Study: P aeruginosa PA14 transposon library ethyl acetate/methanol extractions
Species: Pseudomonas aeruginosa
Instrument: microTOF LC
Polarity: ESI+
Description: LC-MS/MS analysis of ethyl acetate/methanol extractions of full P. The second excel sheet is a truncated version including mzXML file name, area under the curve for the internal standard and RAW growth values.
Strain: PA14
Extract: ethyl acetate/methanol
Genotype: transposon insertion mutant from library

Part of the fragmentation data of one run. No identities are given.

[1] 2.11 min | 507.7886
110.0738 243
217.1201 999
237.1191 247
249.0990 194
266.1262 382
314.1734 796
328.1851 233
346.1536 229
363.1818 345
474.2098 291

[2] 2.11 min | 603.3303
136.0773 48
147.0790 123
169.1358 64
197.1317 150
233.1308 71
244.1322 999
245.1345 94
261.1250 52
407.1932 92
504.2454 53

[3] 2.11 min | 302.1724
70.0655 762
84.0451 462
136.0774 827
137.0778 284
147.0758 281
169.1330 999
197.1290 921
227.1055 584
233.1303 924
244.1302 540

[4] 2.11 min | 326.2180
70.0657 368
116.0739 320
183.1516 999
208.1091 345
209.0920 421
213.1262 542
215.1425 375
226.1189 304
229.1606 390
276.1732 314

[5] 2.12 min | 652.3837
180.1154 58
208.1109 79
213.1230 65
217.1196 238
226.1239 78
314.1735 999
315.1765 158
322.1770 88
339.2050 151
634.3578 98

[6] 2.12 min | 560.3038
86.0963 34
169.0988 34
199.1051 40
203.1048 343
204.1109 40
217.1206 999
218.1239 65
231.1005 389
232.1029 42
330.2064 59

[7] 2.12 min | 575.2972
120.0826 373
217.1317 624
223.1475 182
226.1223 391
244.1319 238
245.1301 380
323.1722 238
331.1601 534
428.2143 999
429.2201 177

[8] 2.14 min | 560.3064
140.0712 39
168.0670 38
203.1051 295
217.1214 999
218.1248 105
231.0995 468
232.1038 46
245.1142 33
330.2054 44
344.1822 37

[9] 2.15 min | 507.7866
155.0934 468
191.0839 259
197.1289 231
213.1251 454
217.1194 999
266.1300 625
314.1686 796
363.1775 448
473.2224 332
474.2203 605

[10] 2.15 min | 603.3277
136.0749 148
147.0773 139
169.1341 208
197.1305 194
227.1011 72
233.1317 129
244.1323 999
261.1253 163
360.1922 133
489.2346 72

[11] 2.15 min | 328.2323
70.0676 140
147.0313 52
169.1418 108
172.0468 64
183.1536 109
185.1674 73
208.1056 112
213.1274 219
215.1402 249
229.1582 999

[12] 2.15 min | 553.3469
147.0791 128
183.1489 118
201.1252 43
211.1464 170
212.1069 116
244.1304 999
245.1302 85
310.2087 52
327.1687 77
343.1970 37
